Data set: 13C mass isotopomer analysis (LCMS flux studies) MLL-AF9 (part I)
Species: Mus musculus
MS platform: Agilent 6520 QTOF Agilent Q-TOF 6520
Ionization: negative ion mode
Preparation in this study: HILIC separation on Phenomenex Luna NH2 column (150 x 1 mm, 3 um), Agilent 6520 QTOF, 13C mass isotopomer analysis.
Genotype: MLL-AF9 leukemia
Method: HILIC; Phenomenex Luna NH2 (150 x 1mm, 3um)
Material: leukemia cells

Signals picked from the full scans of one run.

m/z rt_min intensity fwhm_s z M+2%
313.907 13.71 3.1e3 60 - -
161.841 13.72 3.7e3 58 - -
174.954 13.72 2.7e3 63 - -
329.921 13.72 2.2e3 60 - -
465.145 13.74 1.7e3 13 - -
356.993 13.74 1.5e3 46 - -
317.094 13.74 1.2e3 6 - -
619.236 13.76 1.5e3 129 - -
502.250 13.77 1.2e3 11 - -
515.284 13.79 1.6e3 12 - -
233.923 13.81 3.9e3 62 - -
209.933 13.81 2.3e3 62 - -
173.956 13.82 2.2e3 61 - -
997.020 13.82 1.6e3 4 - -
364.888 13.82 1.4e3 59 - -
234.922 13.86 4.1e3 63 - -
440.871 13.86 1.3e3 61 - -
390.129 13.86 1.3e3 30 - -
513.287 13.87 1.4e3 17 - -
292.893 13.89 2.2e3 14 - -
347.094 13.89 1.3e3 14 - -
458.222 13.89 1.2e3 15 - -
288.908 13.91 3.7e3 50 - -
378.132 13.91 1.8e3 9 - -
270.938 13.92 1.9e3 40 - -
652.210 13.92 1.5e3 113 - -
194.954 13.92 1.3e3 60 - -
465.145 13.96 1.6e3 8 - -
198.953 13.97 2.3e3 20 - -
155.945 13.97 1.5e3 40 - -
198.951 13.99 1.6e3 6 - -
271.097 13.99 1.2e3 23 - -
636.236 14.01 3.9e3 208 - -
136.935 14.01 3.4e3 59 - -
292.890 14.01 2.4e3 19 - -
903.466 14.01 1.5e3 27 2 -
517.264 14.01 1.3e3 11 - -
903.457 14.02 1.4e3 28 2 -
671.229 14.02 1.2e3 45 - -
337.897 14.04 2.5e3 44 - -
130.889 14.04 1.8e3 29 - -
335.901 14.06 2.6e3 59 - -
311.910 14.06 2.6e3 60 - -
356.992 14.06 1.2e3 32 - -
618.233 14.07 4.7e3 172 - -
617.238 14.07 3.5e3 152 - -
338.895 14.07 2.2e3 44 - -
196.902 14.07 2.0e3 63 - -
513.292 14.07 1.6e3 41 - -
310.899 14.07 1.5e3 38 - -
314.904 14.09 4.7e3 61 - -
168.913 14.09 1.4e3 19 - -
276.930 14.11 4.1e3 61 - -
396.863 14.11 1.3e3 52 - -
128.896 14.12 2.1e3 38 - -
174.987 14.12 2.0e3 31 - -
283.261 14.12 1.9e3 35 - -
465.138 14.12 1.8e3 6 - -
163.838 14.12 1.7e3 45 - -
396.860 14.12 1.3e3 18 - -
580.256 14.12 1.2e3 82 - -
214.913 14.16 2.9e3 62 - -
444.235 14.16 1.4e3 36 - -
235.177 14.16 1.3e3 39 - -
672.220 14.19 2.6e3 143 - -
270.938 14.19 2.0e3 31 - -
637.232 14.19 1.6e3 27 - -
126.903 14.21 1.7e3 88 - -
670.222 14.22 3.4e3 148 - -
148.862 14.22 2.8e3 89 - -
162.838 14.26 2.4e3 223 - -
489.271 14.26 1.8e3 46 - -
372.133 14.26 1.5e3 72 - -
518.976 14.26 1.3e3 6 - -
527.274 14.26 1.2e3 73 - -
271.102 14.27 2.8e3 7 - -
147.010 14.27 1.2e3 50 - -
470.254 14.29 2.9e3 79 - -
515.280 14.29 2.1e3 33 - -
329.092 14.29 2.0e3 78 - -
271.155 14.29 2.0e3 25 - -
171.075 14.29 1.3e3 16 - -
274.051 14.31 2.9e3 41 - -
327.031 14.31 2.7e3 85 - -
283.264 14.31 1.8e3 12 - -
330.080 14.31 1.6e3 68 - -
517.272 14.31 1.3e3 24 - -
235.180 14.31 1.2e3 36 - -
78.958 14.32 2.7e3 15 - -
503.270 14.32 2.1e3 117 - -
472.245 14.32 1.7e3 90 - -
317.096 14.32 1.7e3 46 - -
486.247 14.32 1.6e3 89 - -
635.346 14.32 1.2e3 68 - -
444.131 14.34 3.3e3 80 - -
239.033 14.34 1.8e3 6 - -
207.069 14.34 1.7e3 11 - -
390.126 14.34 1.5e3 29 - -
389.119 14.34 1.4e3 20 - -
258.035 14.36 1.6e3 4 - -
637.222 14.36 1.6e3 13 - -
488.269 14.36 1.4e3 41 - -
388.130 14.37 2.7e3 73 - -
261.055 14.37 1.9e3 37 - -
248.041 14.37 1.5e3 16 - -
374.142 14.37 1.2e3 32 - -
331.102 14.39 2.8e3 67 - -
285.097 14.39 1.3e3 110 - -
174.989 14.41 1.9e3 26 - -
122.984 14.41 1.3e3 22 - -
326.036 14.41 1.3e3 9 - -
644.314 14.42 3.3e3 9 2 -
195.031 14.42 2.3e3 67 - -
119.031 14.42 1.7e3 10 - -
330.076 14.42 1.5e3 7 - -
276.047 14.42 1.2e3 29 - -
471.253 14.42 1.2e3 16 - -
371.241 14.44 2.5e3 8 - -
415.176 14.44 1.4e3 76 - -
630.296 14.46 1.5e3 8 2 -
444.234 14.46 1.5e3 12 - -
522.109 14.47 1.7e3 32 - -
474.231 14.47 1.3e3 16 - -
345.085 14.49 3.2e3 13 - -
435.250 14.49 2.7e3 9 1 -
316.062 14.49 1.5e3 35 - -
930.410 14.49 1.4e3 7 1 -
152.993 14.49 1.2e3 8 - -
343.210 14.51 4.1e3 7 - -
819.340 14.51 2.4e3 6 1 -
248.044 14.51 1.5e3 11 - -
637.232 14.51 1.3e3 11 - -
249.037 14.52 4.7e3 9 - -
545.280 14.52 1.3e3 30 - -
381.203 14.52 1.2e3 6 - -
311.092 14.54 2.5e3 6 - -
417.206 14.54 2.2e3 7 - -
329.193 14.54 1.9e3 7 - -
304.062 14.54 1.4e3 32 - -
919.416 14.54 1.3e3 6 - -
859.370 14.56 2.5e3 8 1 -
143.105 14.56 1.6e3 39 - -
146.044 14.57 2.2e3 17 - -
145.061 14.57 2.0e3 16 - -
913.394 14.57 2.0e3 7 1 -
403.195 14.57 1.4e3 5 - -
338.972 14.57 1.4e3 8 - -
315.181 14.59 4.4e3 9 - -
199.076 14.59 1.4e3 12 - -
473.241 14.59 1.4e3 10 - -
415.207 14.59 1.4e3 6 - -
160.006 14.61 4.4e3 12 - -
344.030 14.61 4.2e3 12 - -
177.031 14.61 3.4e3 16 - -
210.088 14.61 3.3e3 13 - -
635.142 14.61 3.0e3 8 - -
179.047 14.61 1.8e3 14 - -
153.064 14.61 1.7e3 16 - -
603.290 14.61 1.6e3 13 1 -
185.055 14.61 1.4e3 14 - -
263.003 14.61 1.3e3 62 - -
218.032 14.62 3.9e3 20 - -
628.293 14.62 2.6e3 8 - -
311.090 14.62 2.6e3 10 - -
155.082 14.62 2.1e3 13 - -
445.223 14.62 1.6e3 6 - -
375.162 14.62 1.5e3 11 - -
358.191 14.62 1.5e3 9 - -
141.065 14.62 1.4e3 13 - -
673.090 14.62 1.4e3 8 - -
145.094 14.62 1.3e3 35 - -
260.089 14.64 4.5e3 13 - -
381.996 14.64 4.0e3 15 1 16
366.041 14.64 3.3e3 12 - -
301.168 14.64 2.0e3 8 - -
184.108 14.64 1.9e3 16 - -
344.181 14.64 1.7e3 5 - -
261.059 14.64 1.4e3 11 - -
375.171 14.64 1.3e3 10 - -
643.295 14.66 3.1e3 8 - -
259.922 14.66 2.9e3 6 - -
401.206 14.66 1.5e3 9 - -
423.107 14.66 1.3e3 5 - -
181.061 14.66 1.2e3 11 - -
516.261 14.66 1.2e3 15 - -
153.068 14.67 1.8e3 7 - -
330.072 14.67 1.7e3 16 - -
287.149 14.67 1.6e3 8 - -
489.263 14.67 1.4e3 9 - -
288.971 14.67 1.2e3 9 - -
488.258 14.67 1.2e3 9 - -
585.253 14.69 2.2e3 8 1 -
615.263 14.71 5.0e3 8 - -
1085.550 14.71 4.4e3 9 2 -
458.222 14.71 2.8e3 13 1 -
635.225 14.71 2.2e3 8 - -
347.125 14.71 1.8e3 5 - -
320.075 14.71 1.5e3 5 - -
342.163 14.72 2.2e3 9 - -
197.806 14.72 1.7e3 209 - -
